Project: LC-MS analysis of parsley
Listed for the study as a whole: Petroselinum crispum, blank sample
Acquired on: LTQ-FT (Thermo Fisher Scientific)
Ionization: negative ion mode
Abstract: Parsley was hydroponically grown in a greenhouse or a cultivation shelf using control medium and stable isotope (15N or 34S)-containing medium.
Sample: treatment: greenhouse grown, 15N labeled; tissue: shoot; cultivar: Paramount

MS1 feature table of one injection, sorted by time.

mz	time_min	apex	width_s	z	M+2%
456.7738	11.53	4.4e4	9	-	-
696.6302	11.53	4.3e4	9	-	-
526.2371	11.53	4.1e4	21	-	-
286.8538	11.53	4.1e4	12	-	-
650.0546	11.53	3.9e4	45	-	-
710.6547	11.53	3.5e4	9	-	-
613.9449	11.53	3.1e4	14	-	-
626.6937	11.53	3.1e4	9	-	-
372.8124	11.53	3.1e4	9	-	-
736.7083	11.53	3.1e4	14	-	-
552.5378	11.53	3.0e4	23	-	-
480.4788	11.53	2.8e4	28	-	-
868.5487	11.53	2.2e4	9	-	-
409.2976	11.53	2.0e4	21	-	-
542.7328	11.53	2.0e4	9	-	-
896.7503	11.53	1.6e4	9	-	-
650.0439	11.57	4.0e4	18	-	-
392.9845	11.57	3.3e4	14	-	-
480.4671	11.57	3.1e4	23	-	-
476.9457	11.57	2.8e4	12	-	-
644.8682	11.57	2.1e4	12	-	-
225.0615	11.60	3.8e4	16	-	-
309.0233	11.60	2.6e4	9	-	-
613.9564	11.60	2.3e4	14	-	-
581.6227	11.64	4.4e4	17	-	-
526.2310	11.64	4.3e4	18	-	-
613.9363	11.64	3.4e4	28	-	-
480.4730	11.64	3.3e4	14	-	-
225.0620	11.64	3.1e4	9	-	-
442.0360	11.64	2.2e4	19	-	-
409.2926	11.64	2.1e4	20	-	-
319.0596	11.72	2.2e4	6	-	-
407.0078	11.75	3.0e4	6	-	-
333.0753	11.78	7.5e4	15	1	5
736.7294	11.78	3.0e4	33	-	-
526.2403	11.78	2.8e4	10	-	-
690.6800	11.78	2.6e4	51	-	-
519.0941	11.78	2.4e4	10	-	-
613.9442	11.78	2.3e4	23	-	-
563.1047	11.78	2.1e4	10	-	-
552.5516	11.78	1.9e4	8	-	-
475.1435	11.78	1.7e4	17	-	-
377.0856	11.81	7.3e4	19	1	31
147.0556	11.81	6.9e4	8	-	-
331.1191	11.81	4.2e4	13	-	-
581.6311	11.81	2.9e4	13	-	-
561.1486	11.81	2.6e4	10	-	-
675.1905	11.81	2.5e4	13	-	-
573.1331	11.81	1.9e4	13	-	-
479.1822	11.85	3.0e4	10	-	-
673.2343	11.85	2.9e4	10	-	-
147.0563	11.85	2.8e4	15	-	-
387.1144	11.85	2.4e4	19	-	-
147.0557	11.89	8.5e4	15	-	-
741.3307	11.89	3.5e4	9	1	-
341.1092	11.89	3.2e4	17	1	-
583.2789	11.89	2.1e4	9	-	-
539.2890	11.89	2.0e4	11	-	-
585.2348	11.89	2.0e4	15	-	-
417.1510	11.93	3.9e4	13	-	-
629.2450	11.93	3.1e4	13	-	-
651.3752	11.93	2.2e4	9	-	-
287.1297	11.93	2.2e4	15	-	-
398.2190	11.93	2.1e4	11	-	-
613.9293	11.93	2.0e4	21	-	-
736.7106	11.93	1.8e4	11	-	-
639.2742	11.93	1.8e4	11	-	-
552.5418	11.93	1.8e4	30	-	-
581.6025	11.96	2.6e4	15	-	-
690.6533	11.96	1.8e4	13	-	-
552.5262	11.96	1.7e4	27	-	-
399.2029	12.00	4.7e4	10	-	-
147.0560	12.00	2.7e4	11	-	-
195.0505	12.00	2.5e4	8	-	-
387.1405	12.00	2.1e4	10	-	-
147.0426	12.04	2.5e4	8	-	-
417.1379	12.04	2.2e4	10	-	-
327.1194	12.07	8.4e4	10	1	-
489.1590	12.07	7.3e4	17	1	-
387.1274	12.07	2.7e4	10	-	-
355.0882	12.07	2.6e4	23	-	-
225.0618	12.07	2.3e4	13	1	-
165.0404	12.07	2.3e4	10	-	-
333.0490	12.07	1.8e4	8	-	-
651.2243	12.07	1.7e4	15	-	-
147.0427	12.10	6.9e4	14	-	-
195.0512	12.10	5.6e4	10	1	-
195.0507	12.10	5.4e4	12	1	-
405.1426	12.10	4.0e4	10	-	-
215.0331	12.10	3.6e4	14	-	-
417.1248	12.10	2.9e4	10	-	-
277.0332	12.10	2.0e4	10	-	-
375.1143	12.10	1.7e4	16	-	-
651.2111	12.13	6.3e4	12	-	-
225.0614	12.13	4.7e4	17	1	-
215.0324	12.13	3.1e4	12	-	-
225.0620	12.17	5.5e4	6	1	-
147.0431	12.17	4.6e4	10	-	-
405.1249	12.17	2.0e4	14	-	-
613.9201	12.21	1.9e4	32	-	-
329.1219	12.24	6.9e4	17	1	-
217.0480	12.24	3.5e4	19	-	-
227.0766	12.27	5.6e4	8	1	-
225.0610	12.27	4.7e4	15	1	-
217.0487	12.27	4.0e4	17	-	-
650.0497	12.34	1.8e4	20	-	-
409.1561	12.38	3.0e4	11	1	-
529.1301	12.38	2.8e4	16	-	-
733.2605	12.41	5.6e4	8	-	-
237.0610	12.41	3.8e4	17	1	-
873.2603	12.41	3.4e4	11	1	-
387.1145	12.41	3.1e4	16	-	-
491.1875	12.41	2.9e4	8	-	-
687.2555	12.41	2.8e4	8	-	-
1033.2969	12.41	2.7e4	14	-	-
689.1663	12.41	1.9e4	8	-	-
871.2445	12.41	1.7e4	11	-	-
893.2975	12.45	5.0e4	8	1	-
227.0776	12.45	4.5e4	10	1	-
523.1674	12.45	4.4e4	10	1	-
419.1405	12.45	3.8e4	20	1	-
379.1013	12.45	3.7e4	8	-	-
441.1014	12.45	3.6e4	14	1	-
537.1671	12.45	3.6e4	16	-	-
239.0776	12.45	2.7e4	10	-	-
835.3051	12.45	2.4e4	8	-	-
723.2321	12.45	2.0e4	6	-	-
785.2327	12.45	1.9e4	8	-	-
847.2920	12.45	1.9e4	6	-	-
731.2449	12.45	1.9e4	10	-	-
690.6648	12.45	1.7e4	52	-	-
245.0649	12.48	7.3e4	10	-	-
539.1388	12.48	6.4e4	16	1	28
347.1197	12.48	3.5e4	25	1	-
995.3428	12.48	3.2e4	10	-	-
583.2093	12.48	2.8e4	12	-	-
945.2707	12.48	2.5e4	14	1	-
650.0397	12.48	2.3e4	25	-	-
883.2696	12.48	2.2e4	8	-	-
539.1828	12.48	1.8e4	12	-	-
736.7089	12.48	1.7e4	23	-	-
751.2488	12.51	9.1e4	14	1	8
237.0619	12.51	5.4e4	28	1	-
699.2197	12.51	4.8e4	16	1	-
509.0663	12.51	4.3e4	24	1	-
743.2463	12.51	3.1e4	10	1	-
1155.3817	12.51	2.7e4	10	1	-
207.0512	12.51	2.6e4	23	-	-
1027.3361	12.51	2.6e4	19	1	-
853.1980	12.51	2.5e4	10	-	-
697.2037	12.51	2.1e4	19	-	-
581.6007	12.51	2.1e4	18	-	-
567.1376	12.51	2.0e4	19	-	-
753.1600	12.51	1.9e4	10	-	-
650.0191	12.51	1.8e4	14	-	-
526.2097	12.51	1.8e4	12	-	-
1013.2360	12.54	9.3e4	14	1	12
243.0493	12.54	3.3e4	17	-	-
771.0513	12.54	2.5e4	17	1	-
1043.3070	12.54	1.8e4	14	-	-
601.1383	12.58	7.6e4	19	1	-
165.0402	12.58	5.4e4	25	-	-
1187.3743	12.58	3.9e4	15	1	18
1245.4007	12.58	3.1e4	12	1	31
1415.4569	12.58	2.6e4	12	1	-
1105.3073	12.58	2.5e4	14	1	-
1053.3369	12.58	2.4e4	16	1	-
1215.3897	12.58	2.1e4	15	1	-
713.2363	12.58	2.0e4	15	-	-
727.2148	12.58	2.0e4	14	-	-
1013.3424	12.58	1.9e4	17	1	-
566.1580	12.58	1.8e4	12	-	-
851.1821	12.58	1.7e4	22	1	-
749.2331	12.61	9.1e4	19	1	-
1011.2197	12.61	4.6e4	15	1	-
1173.3797	12.61	4.6e4	13	1	14
165.0408	12.61	3.9e4	26	1	-
843.1797	12.61	2.6e4	19	1	-
1413.4427	12.61	2.1e4	10	1	-
813.1688	12.61	1.6e4	28	1	-
1275.3276	12.61	1.6e4	15	1	-
771.1578	12.65	6.7e4	15	1	-
639.1994	12.65	6.3e4	23	1	-
1025.3212	12.65	2.2e4	13	1	-
526.2328	12.65	2.0e4	33	-	-
881.2752	12.69	3.5e4	14	1	-
609.1059	12.69	1.9e4	20	-	-
266.9894	12.69	1.7e4	18	-	-
479.1621	12.73	8.7e4	14	1	-
719.2231	12.73	4.7e4	23	1	-
721.2386	12.73	2.9e4	11	-	-
521.1522	12.73	2.3e4	27	-	-
611.1214	12.73	2.2e4	16	1	-
551.1835	12.76	7.1e4	18	1	-
339.0744	12.76	1.9e4	12	-	-
653.1313	12.76	1.7e4	14	-	-
1253.4082	12.80	7.1e4	11	1	-
521.1728	12.80	2.8e4	18	1	-
811.2358	12.84	3.1e4	18	1	-
875.2282	12.84	1.7e4	14	1	-
309.0638	12.84	1.7e4	11	-	-
519.1570	12.88	3.4e4	9	-	-
347.0965	12.88	3.1e4	14	-	-
477.0400	12.88	2.3e4	9	-	-
879.2597	12.88	2.0e4	11	-	-
569.1700	12.88	1.6e4	16	1	-
376.0948	12.88	1.6e4	9	1	-
507.0507	12.92	8.9e4	9	-	-
579.1783	12.92	7.6e4	11	1	-
387.1140	12.92	6.6e4	11	-	-
651.1161	12.92	3.8e4	11	1	-
819.1557	12.92	3.3e4	7	-	-
689.2128	12.92	3.0e4	13	1	-
207.0513	12.92	2.9e4	25	-	-
993.2329	12.92	2.4e4	7	-	-
619.2121	12.96	9.5e4	9	1	-
609.1891	12.96	7.3e4	9	1	-
961.3274	12.96	6.7e4	9	1	-
781.2034	12.96	6.1e4	9	1	-
1251.3889	12.96	4.3e4	6	-	-
951.3046	12.96	3.2e4	8	-	-
535.1522	12.96	3.1e4	12	-	-
1303.4460	12.96	2.9e4	8	-	-
439.0864	12.96	2.7e4	11	-	-
277.0960	12.96	2.5e4	11	-	-
508.1606	12.96	2.3e4	10	-	-
613.9240	12.96	2.3e4	7	-	-
921.2942	12.96	2.3e4	9	-	-
480.4660	12.96	2.0e4	12	-	-
863.2690	12.96	2.0e4	11	-	-
1033.2995	12.99	8.3e4	8	1	-
819.2624	12.99	5.5e4	8	1	-
1245.3867	12.99	3.3e4	8	-	-
1375.4187	12.99	2.9e4	8	-	-
699.2205	12.99	2.2e4	10	-	-
405.0905	12.99	2.0e4	23	1	-
893.2882	12.99	2.0e4	10	-	-
1123.3169	12.99	1.9e4	8	-	-
405.0929	13.02	2.2e4	17	1	-
747.1756	13.02	1.7e4	12	1	-
581.6011	13.05	2.9e4	16	-	-
405.0942	13.05	2.5e4	19	1	-
526.2127	13.05	2.5e4	23	-	-
613.9114	13.05	2.2e4	14	-	-
673.1976	13.05	1.9e4	12	-	-
552.5235	13.05	1.7e4	16	-	-
480.4562	13.05	1.7e4	10	-	-
650.0247	13.09	2.5e4	19	-	-
690.6479	13.09	2.1e4	14	-	-
404.1050	13.09	1.9e4	25	-	-
729.2007	13.12	3.3e4	13	-	-
526.2054	13.16	3.2e4	12	-	-
552.5148	13.16	2.0e4	14	-	-
480.4458	13.16	1.9e4	10	-	-
729.2101	13.19	8.2e4	17	-	-
729.2540	13.19	2.8e4	21	1	-
729.1905	13.19	2.3e4	17	-	-
683.2092	13.23	5.8e4	21	1	9
1071.3030	13.23	1.8e4	21	1	-
145.8496	13.23	1.7e4	19	-	-
1413.4653	13.23	1.7e4	19	1	-
727.2157	13.26	4.4e4	23	1	-
650.0448	13.26	2.8e4	8	-	-
613.9301	13.26	2.3e4	12	-	-
681.2100	13.26	1.7e4	25	-	-
207.0512	13.30	5.0e4	18	1	-
732.2087	13.34	5.3e4	14	1	-
1245.3850	13.34	4.8e4	14	2	-
377.0860	13.34	3.9e4	33	-	-
1061.3193	13.34	3.2e4	14	1	39
831.2883	13.34	2.2e4	10	-	-
732.7104	13.34	2.0e4	16	2	-
1416.4439	13.34	1.9e4	18	2	-
489.1727	13.34	1.8e4	10	-	-
431.1047	13.34	1.7e4	21	-	-
933.2934	13.37	8.7e4	12	1	16
1233.4004	13.37	7.4e4	12	1	21
903.2668	13.37	6.4e4	14	2	-
1074.3261	13.37	5.6e4	16	2	-
909.2699	13.40	8.9e4	10	1	-
591.1778	13.40	7.9e4	12	1	-
439.0764	13.40	5.7e4	39	1	-
781.2045	13.40	4.9e4	14	1	-
439.0861	13.40	2.9e4	18	-	-
845.2778	13.40	2.7e4	10	-	-
1251.3876	13.40	2.4e4	8	1	-
579.1780	13.40	1.8e4	14	-	-
1275.4097	13.40	1.8e4	10	1	-
551.1830	13.43	7.3e4	11	1	-
191.0544	13.43	6.7e4	8	-	-
711.2193	13.43	5.2e4	11	1	-
781.1883	13.43	5.0e4	33	1	-
1053.3352	13.43	4.5e4	11	1	-
1123.3144	13.43	3.1e4	14	1	-
690.6729	13.43	2.8e4	16	-	-
813.2340	13.43	2.0e4	9	-	-
531.1569	13.46	5.3e4	22	1	47
1379.4554	13.46	4.6e4	12	1	23
526.2281	13.46	3.2e4	9	-	-
1155.3494	13.46	2.8e4	12	2	-
984.2921	13.46	2.6e4	12	2	-
1447.4207	13.46	1.8e4	18	-	-
943.2399	13.46	1.7e4	20	-	-
533.1609	13.50	7.4e4	20	1	-
503.1619	13.50	5.8e4	22	1	-
1106.3082	13.50	4.7e4	21	-	-
601.1291	13.50	4.5e4	10	-	-
581.6088	13.50	3.3e4	12	-	-
526.2181	13.50	2.6e4	18	-	-
480.4616	13.50	2.2e4	32	-	-
613.9175	13.50	2.2e4	22	-	-
552.5278	13.50	1.9e4	10	-	-
713.2352	13.50	1.8e4	22	-	-
943.2558	13.50	1.6e4	22	1	-
925.2427	13.53	6.3e4	16	1	-
650.0178	13.53	4.6e4	18	-	-
1267.3579	13.53	4.4e4	12	1	-
581.5969	13.53	4.4e4	18	-	-
526.2081	13.53	4.1e4	14	-	-
613.9066	13.53	3.5e4	14	-	-
690.6425	13.53	3.4e4	10	-	-
1105.0118	13.53	2.6e4	16	-	-
480.4541	13.53	2.6e4	16	-	-
1007.3285	13.53	2.1e4	25	-	-
693.2078	13.53	2.0e4	12	-	-
789.3006	13.53	1.9e4	10	-	-
565.1618	13.53	1.8e4	22	-	-
581.6128	13.56	6.4e4	11	-	-
526.2219	13.56	6.4e4	6	-	-
613.9235	13.56	5.4e4	6	-	-
650.0370	13.56	5.3e4	16	-	-
736.7013	13.56	4.3e4	16	-	-
690.6601	13.56	4.2e4	20	-	-
480.4633	13.56	4.2e4	15	-	-
552.5323	13.56	3.9e4	8	-	-
442.0279	13.56	3.1e4	8	-	-
789.3201	13.56	2.4e4	20	-	-
667.2288	13.56	2.4e4	16	-	-
381.0601	13.56	2.1e4	19	-	-
502.3030	13.56	1.9e4	19	-	-
334.8723	13.56	1.8e4	21	-	-
1105.3050	13.59	9.6e4	21	-	-
581.6412	13.59	2.8e4	16	-	-
383.1125	13.59	2.1e4	15	1	-
480.4873	13.59	1.8e4	6	-	-
510.9985	13.59	1.8e4	6	-	-
605.1565	13.63	9.5e4	17	1	-
581.6309	13.63	4.8e4	25	-	-
526.2389	13.63	4.5e4	15	-	-
1381.3169	13.63	3.7e4	36	-	-
613.9430	13.63	3.4e4	19	-	-
480.4798	13.63	2.5e4	17	-	-
789.3444	13.63	2.0e4	15	-	-
1107.3081	13.63	1.9e4	21	1	-
409.2941	13.63	1.9e4	15	-	-
442.0411	13.63	1.8e4	34	-	-
581.6223	13.67	5.1e4	15	-	-
526.2311	13.67	5.1e4	13	-	-
650.0488	13.67	4.8e4	15	-	-
613.9344	13.67	4.1e4	15	-	-
480.4732	13.67	4.0e4	25	-	-
736.7149	13.67	3.6e4	15	-	-
552.5421	13.67	3.2e4	31	-	-
442.0364	13.67	2.6e4	15	-	-
850.0517	13.67	2.3e4	33	-	-
993.2073	13.67	1.9e4	17	-	-
1004.6066	13.67	1.9e4	24	-	-
502.3124	13.67	1.9e4	24	-	-
920.8871	13.67	1.8e4	26	-	-
421.0753	13.70	9.7e4	23	1	8
179.0556	13.70	4.7e4	9	-	-
751.1895	13.74	3.9e4	11	-	-
637.2189	13.74	3.1e4	11	-	-
615.1798	13.74	3.0e4	11	-	-
179.0559	13.77	6.8e4	13	-	-
179.0564	13.77	5.6e4	8	-	-
371.1196	13.77	5.5e4	19	1	-
409.0754	13.77	3.9e4	11	-	-
697.2392	13.77	2.9e4	11	-	-
1093.3049	13.77	2.5e4	8	-	-
863.2870	13.77	2.5e4	8	1	-
653.2142	13.77	2.4e4	21	-	-
415.1092	13.81	8.8e4	12	1	-
489.1825	13.84	6.6e4	10	1	-
341.1092	13.84	6.1e4	12	-	-
439.0860	13.84	4.3e4	12	-	-
387.1143	13.84	3.8e4	12	-	-
519.1931	13.84	1.7e4	10	-	-
799.2106	13.88	8.1e4	8	1	-
893.2974	13.88	7.8e4	10	1	-
609.1880	13.88	6.3e4	12	1	-
267.0725	13.88	3.6e4	10	-	-
433.1198	13.88	2.9e4	8	-	-
1025.3381	13.88	1.8e4	12	-	-
943.2549	13.88	1.7e4	10	-	-
961.2633	13.91	9.5e4	10	-	-
537.2036	13.91	9.0e4	8	-	-
457.0965	13.91	8.1e4	8	-	-
563.1827	13.91	6.8e4	13	1	-
353.1090	13.91	3.3e4	12	-	-
